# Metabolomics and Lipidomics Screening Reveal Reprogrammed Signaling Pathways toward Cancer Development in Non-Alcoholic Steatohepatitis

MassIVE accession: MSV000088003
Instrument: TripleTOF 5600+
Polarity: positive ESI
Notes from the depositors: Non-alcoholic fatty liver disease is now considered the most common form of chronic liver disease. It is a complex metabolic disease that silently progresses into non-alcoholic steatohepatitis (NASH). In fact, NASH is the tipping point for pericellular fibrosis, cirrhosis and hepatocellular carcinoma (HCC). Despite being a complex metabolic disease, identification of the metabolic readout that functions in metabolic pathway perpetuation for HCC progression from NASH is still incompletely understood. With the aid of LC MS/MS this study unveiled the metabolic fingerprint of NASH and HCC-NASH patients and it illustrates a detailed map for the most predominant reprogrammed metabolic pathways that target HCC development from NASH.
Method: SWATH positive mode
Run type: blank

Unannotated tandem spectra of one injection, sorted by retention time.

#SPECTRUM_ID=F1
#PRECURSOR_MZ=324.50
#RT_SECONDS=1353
    Peak m/z        Abund
      57.070           99
      89.060          108
      95.087           84
     107.070           77
     121.102          118
     133.097           83
     139.114           82
     151.101           87
     185.120          304
     207.035          106
     212.843           85
     241.184          162
     253.164          136
     270.280           96
     281.054          149
     281.214          118
     283.047          124
     301.140           85
     303.294          198
     304.301          142
     307.251          119
     309.222           81
     312.364         1000
     313.273          166
     313.365          188
     314.356           82
     315.254          191
     317.120           88

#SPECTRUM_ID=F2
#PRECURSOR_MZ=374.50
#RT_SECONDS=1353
    Peak m/z        Abund
      73.047          333
      74.048           37
     147.066           31
     149.024          147
     151.099           25
     250.969          141
     251.969           38
     252.967           25
     265.020           54
     266.999         1000
     267.999          337
     268.996          230
     269.997           50
     281.051          147
     282.054           55
     283.050           36
     285.007           88
     286.010           25
     287.004           26
     347.315           81
     355.070          841
     356.072          531
     357.069          365
     358.069          123
     359.068           43
     369.347           31
     371.102          318
     372.103          157

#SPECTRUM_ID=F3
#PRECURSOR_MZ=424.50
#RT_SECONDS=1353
    Peak m/z        Abund
      73.047          134
      89.060          160
     133.084          146
     147.064          120
     149.023          268
     171.138          434
     177.112           91
     185.118          223
     195.122          213
     207.032           82
     237.151           79
     239.151          137
     270.246           80
     281.048          130
     297.248           75
     324.978          105
     341.017          502
     342.013          258
     343.016           76
     391.340         1000
     392.343          281
     399.327          118
     407.342           85
     408.364          136
     409.373           88
     413.354           75
     417.331          186
     420.326           84

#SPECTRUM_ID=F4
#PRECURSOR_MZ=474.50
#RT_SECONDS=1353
    Peak m/z        Abund
      89.060          180
     133.087          321
     147.066          132
     165.055          133
     171.137          112
     177.113          112
     221.086           98
     221.116          240
     223.069           90
     239.149          304
     283.176          298
     341.018          372
     342.017          121
     369.125          106
     429.086          259
     435.368         1000
     436.365          313
     445.119          496
     446.122          260
     447.118          191
     452.393          470
     453.395          179
     454.398          134
     460.293           99
     462.151           97
     463.396          111
     465.378          106
     468.394           95

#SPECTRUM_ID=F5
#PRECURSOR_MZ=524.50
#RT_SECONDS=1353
    Peak m/z        Abund
     147.067          169
     149.053          100
     219.175          103
     221.086           94
     223.065          204
     235.170          147
     267.002          138
     281.053         1000
     282.053          290
     283.052          198
     299.062           85
     326.967          152
     341.017          130
     355.072          393
     356.070          150
     371.103          434
     372.102          203
     373.099          133
     415.036          210
     487.454          118
     503.108          262
     504.111          127
     505.098          107
     508.579           89
     517.349           98
     519.141          251
     520.139          142
     521.135           94

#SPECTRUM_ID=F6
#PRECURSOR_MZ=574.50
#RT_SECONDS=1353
    Peak m/z        Abund
     207.034          114
     223.065         1000
     224.066          315
     225.062          160
     267.001          235
     268.003           83
     268.999           79
     281.053          361
     282.056          439
     283.053           89
     297.085          196
     298.085           72
     299.075           68
     341.021           72
     355.071          899
     356.073          504
     357.071          595
     358.072          128
     371.102          672
     372.104          491
     373.102          436
     374.103          217
     375.099           76
     445.122           72
     519.143           96
     537.152          103
     554.181          137
     555.183           79

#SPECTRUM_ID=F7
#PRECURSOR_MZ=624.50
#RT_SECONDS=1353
    Peak m/z        Abund
     221.084          161
     267.000          101
     281.051          198
     355.069          603
     356.070          193
     357.068          146
     499.232          108
     553.207          118
     577.510          102
     602.443           99
     605.451          136
     605.544           95
     607.458          282
     607.550           98
     608.479          124
     609.455          167
     610.184         1000
     611.183          711
     611.365          145
     612.179          518
     612.499          112
     613.176          249
     614.478          172
     615.477          103
     616.525          115
     617.464          185
     619.513          120
     620.495          120

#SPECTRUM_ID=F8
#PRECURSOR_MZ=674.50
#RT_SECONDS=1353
    Peak m/z        Abund
     341.018           93
     351.042          155
     355.072          106
     407.099          247
     411.310          130
     425.324          190
     429.090          143
     495.266          208
     496.278           87
     509.453          114
     523.471          184
     537.489          135
     551.325          245
     551.499          118
     607.388          253
     608.396          162
     609.269          508
     610.273          136
     653.487           84
     656.543          334
     658.529          190
     661.485           99
     663.452         1000
     664.450          633
     665.463          222
     670.552          267
     671.551          126
     672.521          117

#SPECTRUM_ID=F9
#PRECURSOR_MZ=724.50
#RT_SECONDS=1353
    Peak m/z        Abund
     551.505          126
     575.104          132
     700.517          129
     701.410          228
     701.564          154
     702.402          129
     702.523          181
     702.639          131
     703.288         1000
     703.558          228
     704.295          255
     704.567          240
     705.305          155
     705.480          930
     706.495          324
     707.503          268
     708.506          220
     708.594          129
     712.600          264
     713.540          165
     713.626          195
     715.587          156
     716.549          126
     717.492          170
     719.515          586
     720.543          288
     721.512          415
     722.516          153

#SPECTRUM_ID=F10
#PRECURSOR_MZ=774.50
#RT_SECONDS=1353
    Peak m/z        Abund
     355.073          302
     507.441          415
     521.456          275
     523.473          329
     743.622          842
     744.617          274
     751.438          308
     751.516          407
     752.590          275
     752.675          374
     753.684          375
     754.570          374
     754.643          342
     757.531          332
     758.214          820
     758.564          442
     759.232          409
     759.551          399
     760.219          665
     760.615          499
     761.578         1000
     761.654          311
     762.555          387
     762.622          354
     763.565          589
     764.567          423
     765.555          610
     769.499          421

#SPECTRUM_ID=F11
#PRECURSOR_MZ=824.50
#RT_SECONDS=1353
    Peak m/z        Abund
     281.053          320
     355.067         1000
     356.073          308
     371.102          933
     429.088          494
     445.121          424
     537.476          290
     800.574          306
     800.641          539
     801.593          509
     801.669          339
     802.614          308
     804.568          307
     805.579          369
     807.567          522
     810.567          695
     810.775          294
     811.500          323
     811.608          558
     812.616          340
     812.708          307
     814.631          572
     816.229          403
     817.644          683
     819.633          436
     821.563          466
     822.601          281
     822.740          452

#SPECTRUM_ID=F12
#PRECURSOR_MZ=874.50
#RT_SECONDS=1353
    Peak m/z        Abund
     355.070          403
     356.071          287
     357.078          183
     371.099          523
     372.105          294
     373.103          169
     429.081          205
     445.117          198
     446.121          247
     447.118          155
     590.537          155
     815.711          216
     816.213          267
     817.201          167
     851.239         1000
     852.254          897
     853.249          539
     854.228          324
     856.676          221
     857.542          205
     857.646          170
     863.504          163
     863.628          188
     864.634          188
     868.765          173
     871.178          562
     871.617          241
     872.160          285

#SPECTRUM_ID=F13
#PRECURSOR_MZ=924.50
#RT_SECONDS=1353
    Peak m/z        Abund
     355.058          420
     706.347          303
     710.331          285
     840.227          206
     900.736          322
     901.778          213
     902.774          342
     903.764          299
     904.628          259
     904.851          385
     905.493          299
     905.591          428
     906.262          452
     907.257          561
     910.636          518
     911.073          214
     911.729          302
     913.527          387
     915.460          215
     915.568          195
     917.670          519
     918.605          239
     919.576          259
     919.666          345
     920.304          326
     920.505          345
     922.002         1000
     922.298          499

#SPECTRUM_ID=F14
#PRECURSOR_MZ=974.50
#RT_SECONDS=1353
    Peak m/z        Abund
     295.097          166
     445.137          204
     708.338          206
     940.784          238
     951.610          299
     951.672          358
     952.605          391
     952.669          179
     953.606          239
     954.718          598
     955.670          181
     957.229          300
     957.566          180
     958.277          542
     959.494          300
     960.772          240
     961.293          180
     961.674          541
     963.729          180
     966.677          542
     967.574          181
     968.180          181
     968.725          181
     971.300          181
     971.351          486
     971.858          543
     972.329          483
     972.630         1000

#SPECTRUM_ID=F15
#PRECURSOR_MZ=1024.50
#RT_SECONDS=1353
    Peak m/z        Abund
     718.288          419
     804.556          444
     810.291          334
     937.590          240
     985.580          368
    1001.199          248
    1002.656          496
    1002.741          372
    1005.176          372
    1005.521          496
    1006.526          996
    1007.299          373
    1007.622          994
    1007.734          248
    1011.526          747
    1012.451          374
    1012.688          437
    1012.910          374
    1013.530          748
    1015.883          499
    1016.221          374
    1016.626          998
    1018.599          749
    1019.397          500
    1020.746         1000
    1021.851          500
    1022.059          500
    1022.590          375

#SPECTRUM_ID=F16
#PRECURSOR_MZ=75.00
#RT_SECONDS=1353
    Peak m/z        Abund
      50.014           41
      51.024           78
      52.029           56
      53.002          158
      53.038          184
      54.037           36
      55.017           21
      55.054           55
      56.050           37
      57.055           52
      58.027           37
      58.066           35
      59.050         1000
      60.045          676
      60.081           48
      61.028          157
      65.039           86
      66.043           40
      67.053           40
      68.048           36
      69.045          306
      70.066          180
      72.045           32
      72.081           73
      73.066           39

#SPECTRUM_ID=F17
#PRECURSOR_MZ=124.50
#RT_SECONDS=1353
    Peak m/z        Abund
      55.054          203
      58.066          174
      59.049         1000
      60.045          278
      65.039          706
      67.051          294
      72.081          322
      73.065          826
      77.039          516
      78.035          216
      79.053          358
      80.050          170
      91.054          354
      92.051          208
      93.057          548
     100.075          220
     103.057          185
     106.067          302
     107.070          469
     108.081          505
     109.010          447
     109.076          338
     114.090          224
     118.086          157
     120.081          343
     121.031          289
     121.086          315
     122.096          791

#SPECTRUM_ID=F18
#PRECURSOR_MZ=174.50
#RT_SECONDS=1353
    Peak m/z        Abund
      57.070          101
      59.050           92
      73.065          160
      91.055           86
      93.062           90
     102.092          150
     107.084           59
     117.059           73
     121.030           65
     121.095          103
     130.064           60
     131.081           77
     132.080           56
     135.103          116
     143.082           64
     149.023          343
     149.117           70
     150.029           64
     152.142           69
     157.086           79
     158.095          146
     158.154         1000
     159.098           82
     159.158          155
     163.125          139
     164.143           69
     170.095          120
     172.101          108

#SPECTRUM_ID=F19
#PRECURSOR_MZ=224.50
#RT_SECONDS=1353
    Peak m/z        Abund
      57.071           54
      67.054           42
      77.040           42
      95.088           44
     121.032           43
     129.069           49
     133.101           55
     135.118           59
     141.003           79
     149.024          417
     159.070           55
     173.086           48
     175.148           54
     177.127           53
     191.002          283
     192.003           57
     192.991           87
     203.151           42
     205.160          381
     206.164           49
     207.034         1000
     207.175           63
     208.034          180
     209.021          229
     217.106           61
     219.176          122
     220.181          125
     221.195           58

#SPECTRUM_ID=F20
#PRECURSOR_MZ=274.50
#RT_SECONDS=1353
    Peak m/z        Abund
      57.071           36
     121.028           32
     149.024         1000
     150.027          126
     158.155           43
     201.047           32
     205.087           59
     207.032           29
     248.988           41
     250.973           33
     256.301           52
     265.019           51
     267.001           53
     268.980           46
     270.280          229
     271.286           42

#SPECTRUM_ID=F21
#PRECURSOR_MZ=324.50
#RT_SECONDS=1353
    Peak m/z        Abund
      89.058          123
     107.071          152
     112.894          117
     121.101          111
     133.090          111
     139.111          100
     147.077          150
     151.092          110
     173.129           96
     175.073          107
     183.103           99
     185.115          293
     241.178          299
     261.184          115
     270.280           91
     281.052          123
     281.243           92
     301.143          159
     303.290          200
     304.294          256
     312.320          194
     312.363         1000
     313.265          213
     313.363          187
     315.252          224
     316.263          151
     319.282           98
     321.315           98

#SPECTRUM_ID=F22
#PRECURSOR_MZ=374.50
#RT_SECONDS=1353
    Peak m/z        Abund
      73.047          243
      74.048           29
     147.066           25
     149.027          108
     248.990           36
     250.969          159
     251.969           42
     252.961           40
     265.021           69
     267.000         1000
     268.001          353
     268.994          263
     269.997           66
     270.986           25
     281.051          173
     282.053           66
     283.049           47
     285.012           79
     286.012           24
     339.038           24
     347.317           46
     355.071          628
     356.072          375
     357.070          273
     358.069           81
     359.067           31
     371.102          248
     372.104          118

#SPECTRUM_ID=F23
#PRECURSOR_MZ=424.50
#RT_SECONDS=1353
    Peak m/z        Abund
      73.047          176
      89.060          139
     133.087          157
     147.066          315
     149.024          229
     151.097           86
     171.140          455
     185.119          292
     195.124          199
     207.034          115
     239.155          123
     324.992          120
     340.353          127
     341.020         1000
     342.019          478
     343.016          269
     391.345          855
     392.348          204
     393.340           90
     399.325          135
     403.303           99
     407.336          149
     408.368          158
     409.364          104
     411.310           87
     417.338          157
     419.320           98
     421.348          101

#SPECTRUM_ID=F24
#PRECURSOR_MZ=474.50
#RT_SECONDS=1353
    Peak m/z        Abund
      89.061          170
     133.087          285
     147.068          100
     165.057          110
     171.137          117
     177.113          146
     221.119          355
     239.149          267
     281.056          101
     283.180          260
     341.019          393
     342.027          119
     369.138          104
     429.091          175
     430.089          133
     435.373         1000
     436.374          281
     445.124          387
     446.125          140
     447.122           95
     451.366          110
     452.396          502
     453.400          172
     463.401           96
     464.358          185
     465.353          149
     466.470          104
     468.413          144

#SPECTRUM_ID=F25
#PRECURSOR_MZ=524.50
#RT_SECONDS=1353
    Peak m/z        Abund
     147.068          196
     149.053           83
     219.175           94
     221.085           90
     223.066          178
     235.168          111
     267.003          112
     281.053         1000
     282.055          293
     283.050          179
     326.970          126
     341.018          132
     355.073          374
     356.073          122
     357.067          100
     371.106          401
     372.105          180
     373.102           96
     415.041          172
     416.035           92
     487.454           94
     503.112          261
     504.111          113
     505.106          128
     519.144          268
     520.143          124
     521.144           89
     522.593           97

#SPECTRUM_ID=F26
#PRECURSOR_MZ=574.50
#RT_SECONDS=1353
    Peak m/z        Abund
     207.034          122
     223.065          976
     224.066          286
     225.061          172
     267.002          270
     268.001          125
     268.997           94
     281.053          387
     282.055          194
     283.052          130
     297.085          202
     298.085           75
     299.073           74
     341.020           95
     355.071         1000
     356.072          594
     357.070          382
     358.071          117
     371.102          758
     372.103          592
     373.101          473
     374.101          184
     375.099           69
     519.141           92
     537.151           99
     554.180          157
     555.181           91
     569.367           85

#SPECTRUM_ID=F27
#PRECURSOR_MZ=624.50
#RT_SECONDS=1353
    Peak m/z        Abund
     221.084          148
     281.049          144
     355.068          640
     356.068          305
     357.062          144
     553.204           92
     575.106           91
     577.524          124
     601.415          173
     601.517           98
     605.457          138
     606.468          118
     607.396          119
     607.465          230
     607.556          136
     608.465          193
     609.466          106
     609.587          104
     610.180         1000
     611.183          601
     611.365          115
     612.181          431
     613.180          272
     615.498          132
     616.493           95
     619.474          108
     620.456           91
     621.538          166

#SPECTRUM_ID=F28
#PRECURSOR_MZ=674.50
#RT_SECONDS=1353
    Peak m/z        Abund
     341.019          110
     351.039          229
     355.069          111
     397.292          156
     407.100          275
     411.311          184
     425.324          205
     429.090          186
     495.266          215
     509.453          141
     523.478          127
     537.494          124
     551.326          192
     607.388          366
     608.396          159
     609.272          448
     610.269          163
     656.545          325
     657.539          158
     658.495          127
     659.518          122
     663.451         1000
     664.454          630
     665.333          130
     665.462          236
     670.549          209
     671.536          205
     672.533          137

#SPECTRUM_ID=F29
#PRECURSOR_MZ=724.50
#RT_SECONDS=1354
    Peak m/z        Abund
     425.321          134
     551.495          218
     565.499          125
     569.364          121
     663.458          215
     700.608          132
     701.411          438
     702.411          295
     702.532          201
     703.294          986
     703.542          131
     704.302          384
     704.539          144
     705.299          206
     705.502         1000
     706.509          549
     707.503          424
     708.489          396
     709.505          198
     712.610          178
     714.609          161
     716.546          240
     717.513          240
     717.557          112
     719.522          595
     720.518          413
     721.519          541
     722.501          208

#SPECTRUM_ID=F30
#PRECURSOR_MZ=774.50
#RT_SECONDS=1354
    Peak m/z        Abund
     341.020          232
     371.102          226
     507.449          219
     509.451          206
     743.616          374
     745.607          241
     750.530          289
     751.530          321
     751.625          281
     753.684          211
     754.545          211
     754.654          259
     756.627          267
     758.223          644
     759.226          527
     759.521          275
     760.217          480
     760.600          268
     761.224          268
     761.556         1000
     762.558          537
     762.646          244
     763.547          418
     765.535          355
     766.530          278
     768.649          261
     769.670          246
     771.582          261

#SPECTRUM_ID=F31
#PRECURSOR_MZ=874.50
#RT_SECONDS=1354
    Peak m/z        Abund
     355.066          293
     356.068          136
     357.069           90
     371.100          161
     372.099          139
     373.103           98
     429.077          122
     445.117          114
     446.126          107
     816.221          159
     817.204          135
     850.583          180
     850.744          140
     851.243         1000
     851.577          138
     852.248          548
     853.236          316
     854.242          268
     854.680          133
     855.243          196
     858.778           95
     859.565          105
     862.474          130
     864.591          101
     865.568          120
     871.172          377
     872.192          310
     872.736           96

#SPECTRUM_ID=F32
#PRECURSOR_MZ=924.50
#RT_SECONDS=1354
    Peak m/z        Abund
     708.346          428
     900.631          367
     902.669          319
     903.637          320
     904.380          274
     905.678          320
     906.235          253
     906.649          366
     907.581          320
     908.653          458
     909.553          438
     910.519          229
     912.583          413
     912.683          413
     913.623          275
     915.583          439
     916.366          230
     917.600          368
     918.599          645
     918.728          414
     919.638          371
     919.711          255
     920.309          369
     920.700          277
     920.801          323
     922.006         1000
     922.808          415
     922.876          323

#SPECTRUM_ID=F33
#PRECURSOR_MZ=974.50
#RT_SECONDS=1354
    Peak m/z        Abund
     371.105          470
     661.435          296
     696.353          243
     854.194          270
     856.229          306
     906.616          420
     930.486          281
     951.663          890
     952.521          430
     954.583          285
     957.304          609
     957.896          928
     958.749          428
     958.978          286
     959.293          540
     959.675         1000
     962.462          286
     962.633          215
     962.734          286
     964.207          286
     965.664          573
     968.817          287
     969.226          574
     971.338          216
     971.421          287
     972.121          216
     972.245          216
     972.337          288

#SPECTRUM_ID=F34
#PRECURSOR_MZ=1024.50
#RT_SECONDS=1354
    Peak m/z        Abund
     114.894           83
     214.842           76
     221.088           77
     281.061           87
     651.279           66
     705.499          275
     708.364          206
     976.260          161
    1001.534          656
    1002.406          327
    1002.730          821
    1003.770          246
    1004.889          246
    1005.619          164
    1005.744          328
    1009.712          246
    1010.695          495
    1010.843          247
    1011.544          247
    1012.047          247
    1013.395          247
    1014.623          412
    1014.731          165
    1014.839          165
    1017.630          165
    1017.729          330
    1019.250          330
    1022.511         1000

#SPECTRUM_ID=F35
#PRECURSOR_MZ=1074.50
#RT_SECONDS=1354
    Peak m/z        Abund
     112.896           78
     175.134           32
     223.075           73
     264.761          119
     369.154          141
     638.408          123
     776.181          204
     904.201          220
    1027.566          313
    1043.066          237
    1051.897          238
    1054.247         1000
    1054.298          317
    1055.225          238
    1056.808          159
    1056.982          318
    1057.272          477
    1057.942           79
    1062.591          159
    1064.733          239
    1068.178          319
    1068.649          319
    1070.289           80
    1072.295           80

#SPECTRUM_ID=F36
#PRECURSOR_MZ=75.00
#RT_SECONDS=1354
    Peak m/z        Abund
      51.024           70
      53.002          113
      53.038          177
      54.039           22
      55.055           33
      56.051           45
      57.039           50
      58.028           45
      58.064           49
      59.049         1000
      60.045          643
      60.082           29
      61.028          212
      65.039          104
      66.044           24
      67.052           54
      67.991           30
      69.044          350
      70.065          192
      71.069           30
      72.043           35
      72.082           58
      73.065           56

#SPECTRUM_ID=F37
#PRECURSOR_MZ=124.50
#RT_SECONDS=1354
    Peak m/z        Abund
      58.066          149
      59.049         1000
      60.045          218
      65.038          593
      66.044          141
      67.041          143
      72.081          203
      73.065          630
      77.039          387
      78.038          161
      79.053          242
      80.048          169
      91.054          228
      92.050          340
      93.056          407
     103.055          193
     106.065          274
     107.071          533
     108.080          572
     109.011          656
     109.077          193
     114.094          193
     118.086          200
     119.089          148
     120.079          320
     121.030          323
     121.086          187
     122.095          818

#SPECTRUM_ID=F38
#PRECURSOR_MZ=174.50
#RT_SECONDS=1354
    Peak m/z        Abund
      55.055           56
      57.071          108
      59.050           80
      73.066          141
      93.059          109
     102.093          170
     115.056           57
     117.060           62
     121.091           71
     130.066           71
     132.081           59
     133.104           56
     135.105          138
     143.079           69
     149.024          303
     150.031           67
     152.146          114
     156.083           64
     157.087           80
     158.096           95
     158.155         1000
     159.097           89
     159.158          107
     163.125           64
     164.144           83
     170.099          153
     171.103           71
     172.100          114

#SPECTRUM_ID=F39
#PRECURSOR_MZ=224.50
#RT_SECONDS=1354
    Peak m/z        Abund
      55.056           38
      73.049           46
     105.071           38
     119.086           44
     121.030           45
     133.103           46
     145.101           49
     147.122           38
     149.024          313
     159.066           43
     175.148           38
     177.056           40
     191.003          478
     192.001           74
     192.995          107
     201.135           46
     205.160          287
     207.035         1000
     207.157           54
     208.034          250
     208.171           46
     209.020          208
     210.027           42
     211.015           38
     214.090           37
     217.110           49
     219.176           75
     220.184           87

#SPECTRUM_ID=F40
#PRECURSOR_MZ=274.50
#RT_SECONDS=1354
    Peak m/z        Abund
      57.070           36
     121.029           38
     149.024         1000
     150.027          106
     158.153           34
     201.048           25
     205.086           77
     207.032           60
     223.065           27
     248.989           60
     250.972           33
     256.298           52
     265.019           62
     267.003           45
     268.981           24
     270.280          238
     271.282           54

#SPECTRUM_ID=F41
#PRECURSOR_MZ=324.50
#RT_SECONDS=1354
    Peak m/z        Abund
      89.060           85
      98.982          139
     107.070          120
     111.115           86
     112.895           80
     133.092          106
     139.112          121
     147.081          127
     151.099          109
     163.073           86
     185.119          323
     199.169           91
     241.181          186
     270.277          115
     281.052          105
     283.047          158
     303.294          209
     304.298          100
     307.243          189
     311.279           80
     312.361         1000
     313.271          209
     313.369          105
     314.277           96
     315.255          123
     317.116          124
     318.152          117
     319.286          124

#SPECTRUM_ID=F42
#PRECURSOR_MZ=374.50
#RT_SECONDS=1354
    Peak m/z        Abund
      73.047          256
      74.049           27
     149.029          114
     207.034           27
     248.991           32
     250.970          125
     251.971           49
     252.967           33
     265.023           56
     266.020           21
     267.000         1000
     268.001          395
     268.997          218
     269.997           48
     281.054          181
     282.053           49
     283.050           31
     285.012           90
     286.014           26
     339.040           31
     347.317           33
     355.070          620
     356.073          535
     357.069          323
     358.070           97
     359.067           39
     371.103          269
     372.104          162

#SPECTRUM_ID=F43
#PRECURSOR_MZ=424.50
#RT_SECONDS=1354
    Peak m/z        Abund
      73.047          159
      89.059          131
     133.089          141
     147.065          343
     149.024          188
     171.140          503
     185.116          326
     186.118          100
     195.125          226
     207.034          106
     239.148          125
     315.251           97
     324.990          143
     341.020          969
     342.017          394
     343.015          255
     344.014          101
     391.345         1000
     392.345          244
     399.343          147
     407.345          134
     408.372          174
     409.295          108
     413.323          105
     417.340          247
     419.337          112
     420.340          106
     421.345          133

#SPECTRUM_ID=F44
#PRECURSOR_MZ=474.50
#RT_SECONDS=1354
    Peak m/z        Abund
      89.060          169
     133.088          276
     147.067          107
     149.023           92
     165.059          125
     171.141          100
     207.031           98
     221.119          239
     239.150          272
     283.180          173
     341.020          299
     342.023          114
     343.021          120
     371.104          102
     429.089          244
     430.096           97
     435.367         1000
     436.375          252
     437.379           92
     445.122          258
     446.121          115
     447.127          162
     452.400          451
     453.404          213
     459.302          122
     465.345          251
     465.446          101
     469.384          133

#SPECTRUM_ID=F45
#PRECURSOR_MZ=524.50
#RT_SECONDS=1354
    Peak m/z        Abund
     147.066          184
     149.054           89
     219.174           95
     221.085           90
     223.063          241
     235.167           97
     266.999          190
     281.052         1000
     282.052          347
     283.047          179
     299.061           87
     326.968          150
     341.018          170
     355.071          544
     356.073          220
     357.066          165
     371.103          599
     372.103          252
     373.098          183
     415.036          198
     503.107          272
     504.110          177
     505.104          120
     508.580           82
     519.139          231
     520.136          135
     521.143          102
     522.591          112

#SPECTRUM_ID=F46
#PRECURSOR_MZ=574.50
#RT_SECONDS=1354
    Peak m/z        Abund
     207.034          112
     223.065         1000
     224.066          354
     225.061          207
     267.001          234
     268.002          100
     268.998           78
     281.053          359
     282.053          352
     283.050           90
     297.085          202
     298.086           70
     299.075           81
     341.020           78
     355.071          895
     356.073          499
     357.070          348
     358.072           95
     371.102          676
     372.104          525
     373.102          453
     374.103          203
     375.102           80
     519.145           87
     537.153           99
     554.179          128
     555.180           74
     556.177           68

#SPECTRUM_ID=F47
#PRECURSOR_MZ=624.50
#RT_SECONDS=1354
    Peak m/z        Abund
     221.082          190
     267.002          105
     281.052          121
     355.071          690
     356.068          290
     357.068          191
     400.982           79
     553.202          141
     575.113           99
     577.518          152
     579.516           80
     601.400           87
     605.460          170
     607.451          317
     608.408           90
     608.477          115
     609.477           95
     610.181         1000
     611.184          609
     611.361           98
     612.183          417
     612.382           81
     613.178          188
     614.184          134
     614.483          176
     615.490           86
     618.462           83
     619.517           93

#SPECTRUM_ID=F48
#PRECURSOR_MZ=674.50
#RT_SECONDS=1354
    Peak m/z        Abund
     341.025          108
     351.046          208
     355.070          163
     397.298          110
     407.110          171
     411.313          292
     425.325          148
     429.089          103
     495.268          292
     509.458          104
     523.476          136
     537.490          109
     551.330          215
     551.498          105
     607.396          303
     608.404          150
     609.278          462
     656.544          307
     657.549          161
     658.522          119
     659.527          123
     663.458         1000
     664.453          579
     665.347          136
     665.466          145
     670.560          331
     671.543          203
     672.526          160

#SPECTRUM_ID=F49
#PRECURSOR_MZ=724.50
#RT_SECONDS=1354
    Peak m/z        Abund
     371.110          113
     425.309          154
     467.371          117
     551.497          269
     663.460          113
     701.411          484
     702.408          260
     703.292         1000
     703.533          161
     704.298          374
     704.510          152
     705.274          172
     705.464          260
     705.508          279
     706.496          269
     707.500          378
     708.507          378
     709.488          191
     710.599          175
     711.557          144
     712.589          366
     713.616          125
     716.540          157
     718.595          122
     719.522          478
     720.511          138
     721.522          499
     722.511          359

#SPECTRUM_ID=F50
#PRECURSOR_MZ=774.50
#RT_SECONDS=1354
    Peak m/z        Abund
     429.080          380
     507.440          329
     743.614          713
     744.607          449
     750.569          450
     752.488          328
     752.656          564
     753.471          328
     754.618          452
     757.619          328
     758.223         1000
     759.227          599
     759.528          361
     760.222          670
     760.579          444
     761.220          463
     761.528          766
     761.621          516
     762.213          289
     762.541          537
     762.631          393
     763.467          298
     763.549          424
     764.539          300
     765.540          527
     767.508          311
     768.620          497
     769.478          351

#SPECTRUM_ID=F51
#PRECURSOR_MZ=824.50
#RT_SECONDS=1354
    Peak m/z        Abund
     341.014          231
     355.069         1000
     371.103          729
     429.083          218
     445.119          368
     503.103          221
     537.482          258
     551.499          309
     800.623          353
     801.438          259
     801.606          494
     802.590          400
     803.602          279
     804.546          298
     804.684          345
     805.580          252
     808.623          279
     812.633          252
     814.598          263
     815.213          281
     815.658          348
     816.223          292
     817.613          301
     817.690          339
     819.585          245
     820.591          301
     821.531          490
     822.526          272
